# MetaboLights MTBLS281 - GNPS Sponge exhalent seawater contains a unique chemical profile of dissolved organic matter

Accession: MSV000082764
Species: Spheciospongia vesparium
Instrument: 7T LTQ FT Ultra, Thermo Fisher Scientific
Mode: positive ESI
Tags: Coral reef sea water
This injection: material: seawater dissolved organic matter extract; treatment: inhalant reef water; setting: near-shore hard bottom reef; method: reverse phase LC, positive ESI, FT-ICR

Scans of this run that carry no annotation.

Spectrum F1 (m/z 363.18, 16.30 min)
235.181 3
236.033 2
272.976 3
278.981 3
289.070 3
299.264 7
303.109 5
309.188 3
317.105 21
318.157 4
319.078 5
321.277 3
327.235 22
331.218 4
335.328 4
344.192 5
345.057 100
346.062 6

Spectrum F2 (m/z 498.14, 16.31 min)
343.096 9
411.342 9
417.028 7
434.059 7
434.998 32
439.128 7
444.878 5
451.011 5
451.943 22
452.976 93
454.423 5
461.140 6
462.171 30
463.210 18
467.263 7
479.139 35
480.130 100
481.102 41

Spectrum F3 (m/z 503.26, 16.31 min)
375.142 3
397.140 4
421.047 4
421.967 3
425.348 3
427.001 3
439.204 9
441.347 4
443.275 5
444.062 3
449.158 4
457.194 14
459.006 7
463.144 3
467.177 14
484.310 3
485.071 100
486.068 11

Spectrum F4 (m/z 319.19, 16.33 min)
191.989 4
201.095 3
241.093 4
245.086 3
255.092 6
257.047 3
259.156 6
261.131 4
263.157 3
265.109 4
273.063 13
275.152 4
283.118 14
287.100 6
289.156 4
291.047 6
301.110 100
301.772 5

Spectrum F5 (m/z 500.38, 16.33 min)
291.182 2
372.320 4
373.117 5
374.240 2
403.681 3
419.368 3
420.358 2
436.188 2
440.346 3
443.974 3
454.134 7
455.100 5
464.125 9
465.033 12
472.048 3
482.139 60
483.125 100
490.475 2

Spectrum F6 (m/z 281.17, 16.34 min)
179.074 3
181.124 3
183.186 3
195.210 3
203.122 4
207.018 4
217.017 4
219.077 3
221.114 11
223.174 6
235.130 19
237.257 8
239.092 5
245.081 14
249.020 6
253.109 7
263.040 100
264.089 5

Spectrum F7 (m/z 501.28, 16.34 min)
207.112 2
309.131 3
343.110 3
373.239 16
399.185 2
403.002 3
419.271 2
425.337 2
437.168 2
439.140 10
441.223 7
453.298 3
455.175 16
457.337 8
465.088 21
468.934 2
483.103 100
484.068 33

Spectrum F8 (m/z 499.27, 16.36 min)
327.097 3
371.108 18
372.010 4
417.225 4
435.191 4
436.059 4
437.393 3
439.183 6
449.274 3
453.088 15
454.207 5
454.760 3
458.280 4
462.671 3
463.213 18
480.433 3
481.179 100
482.075 7

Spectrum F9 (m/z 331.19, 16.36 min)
176.973 3
203.156 2
205.072 2
221.000 4
239.121 2
243.029 3
251.238 2
257.127 6
267.263 8
271.264 6
275.005 2
285.151 15
287.246 4
289.184 3
295.135 11
301.163 3
303.156 4
313.078 100

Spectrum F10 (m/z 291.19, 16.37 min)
135.076 3
137.064 6
189.042 3
203.043 4
211.114 2
213.036 4
217.059 6
227.108 7
229.247 3
231.086 11
233.128 6
245.050 14
247.167 5
249.214 3
255.112 14
263.149 8
273.019 100
273.966 5

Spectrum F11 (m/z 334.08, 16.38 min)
270.982 1
271.970 1
287.146 1
288.080 1
289.262 1
305.137 1
306.155 1
315.147 3
316.122 3
317.072 1
334.076 100

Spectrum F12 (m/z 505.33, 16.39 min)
341.140 3
377.288 3
389.226 4
425.057 5
427.129 3
442.199 3
445.227 5
446.076 9
447.184 3
451.121 10
459.093 17
460.010 8
461.176 9
469.157 40
470.035 11
477.148 7
487.092 100
488.068 14

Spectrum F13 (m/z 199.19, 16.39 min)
68.980 11
81.868 10
82.944 12
83.922 14
94.979 8
107.981 13
110.913 9
121.936 9
124.983 10
139.852 12
152.975 21
155.048 10
157.056 23
157.910 16
163.147 17
171.117 23
180.975 100
182.136 11

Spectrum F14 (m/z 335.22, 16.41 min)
207.146 4
247.206 3
257.230 3
261.059 3
271.100 5
273.157 7
275.138 5
281.218 5
287.002 3
289.238 17
290.158 3
291.175 3
299.152 20
303.215 4
305.298 2
307.106 9
317.076 100
318.071 4

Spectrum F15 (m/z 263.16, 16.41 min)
144.899 5
146.956 18
157.153 10
159.070 12
161.113 10
163.040 6
175.165 6
185.057 13
189.109 13
199.014 5
203.102 36
207.079 21
209.145 5
217.125 22
219.194 5
227.172 14
235.122 7
245.048 100

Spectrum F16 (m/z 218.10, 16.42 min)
126.007 2
138.023 1
158.104 2
167.864 5
172.115 2
173.998 3
175.004 6
176.001 100
176.990 4
185.979 5
190.112 6
199.048 2
199.993 11
200.983 1

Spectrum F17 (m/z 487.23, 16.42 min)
405.046 4
407.027 3
411.038 3
413.183 4
423.242 8
425.262 5
427.224 4
432.937 4
433.462 4
441.059 17
442.200 5
443.255 9
450.130 3
451.087 16
468.206 6
469.108 100
470.062 10
477.859 3

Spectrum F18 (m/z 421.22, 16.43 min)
274.999 4
293.008 5
294.219 4
307.256 3
357.097 6
358.116 5
358.919 5
367.308 4
373.080 3
375.172 14
376.175 5
377.050 4
379.060 4
385.148 13
393.124 4
402.137 3
403.045 100
404.007 11

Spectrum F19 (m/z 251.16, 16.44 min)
109.134 2
126.946 1
133.129 2
161.049 3
166.998 3
177.076 17
187.182 6
189.152 3
191.089 7
194.986 4
205.098 20
207.143 5
209.093 5
214.991 12
219.028 5
223.161 7
233.032 100
234.115 5

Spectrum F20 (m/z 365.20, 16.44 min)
208.933 2
231.190 3
236.967 2
301.147 4
303.159 3
305.021 11
307.207 3
319.107 12
320.071 6
321.062 4
329.142 17
329.961 4
333.220 4
336.999 3
338.246 3
346.144 7
347.106 100
348.013 10

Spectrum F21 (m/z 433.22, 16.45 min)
249.107 3
305.065 4
359.138 3
367.132 3
369.147 11
371.308 4
372.986 6
379.056 7
387.164 14
388.236 5
389.308 4
397.096 21
401.136 3
405.048 3
414.173 5
415.017 100
415.824 12
416.421 5

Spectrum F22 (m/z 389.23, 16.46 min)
153.001 5
165.023 5
166.075 6
180.048 13
181.078 93
193.106 13
209.028 86
259.110 9
261.330 4
297.257 6
315.099 6
325.124 8
330.877 5
343.100 10
345.293 8
353.091 16
371.109 100
371.911 6

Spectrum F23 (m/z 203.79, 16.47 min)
125.942 48
138.068 9
144.033 5
144.925 5
147.022 6
158.151 9
159.076 9
159.989 10
161.115 28
161.979 12
167.984 30
175.079 18
176.028 18
177.070 7
185.001 43
186.012 100
187.021 5
189.066 5

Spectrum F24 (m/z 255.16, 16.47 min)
130.064 2
181.170 2
195.067 6
196.017 3
196.976 3
199.056 4
209.197 12
210.152 2
211.064 10
213.160 4
219.121 10
223.094 3
225.180 3
227.147 27
228.105 2
236.104 3
237.051 100
237.987 4

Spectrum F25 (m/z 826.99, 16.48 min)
325.222 8
411.240 6
529.504 6
555.053 6
620.901 6
641.285 13
663.426 9
704.313 6
726.408 6
763.245 8
765.083 9
782.186 9
790.116 22
791.049 38
794.802 8
799.476 7
808.280 47
809.189 100

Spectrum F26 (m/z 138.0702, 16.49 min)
55.948 7
68.993 22
80.044 4
93.885 3
95.124 3
95.958 100
108.119 3
109.999 34
110.988 10
116.917 1
120.011 21
121.038 4

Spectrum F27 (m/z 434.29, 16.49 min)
347.144 1
368.066 2
370.186 3
371.051 4
372.169 3
374.128 1
375.219 1
388.285 3
389.210 100
390.289 2
391.319 2
398.104 13
399.111 8
402.168 1
406.116 2
407.160 3
416.101 29
417.062 15

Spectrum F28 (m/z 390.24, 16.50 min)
152.960 8
166.108 17
180.054 9
181.054 100
182.082 61
193.119 10
193.993 8
209.142 61
210.085 91
260.283 9
344.122 12
345.091 14
346.254 9
348.237 9
354.183 23
355.352 13
372.041 100
373.174 37

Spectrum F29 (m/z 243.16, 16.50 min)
165.051 11
169.028 39
181.223 2
185.001 4
187.103 3
197.203 8
198.005 7
199.004 9
200.055 8
201.070 10
207.116 6
210.926 3
215.141 21
216.079 3
222.263 3
225.101 100
225.969 3
228.124 2

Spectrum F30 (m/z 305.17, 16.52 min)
189.183 4
205.014 9
217.071 3
227.228 8
231.076 4
241.121 6
245.153 11
247.177 5
249.032 3
259.113 19
261.194 5
262.955 6
269.122 13
273.156 3
277.131 7
286.267 3
287.127 100
288.038 4
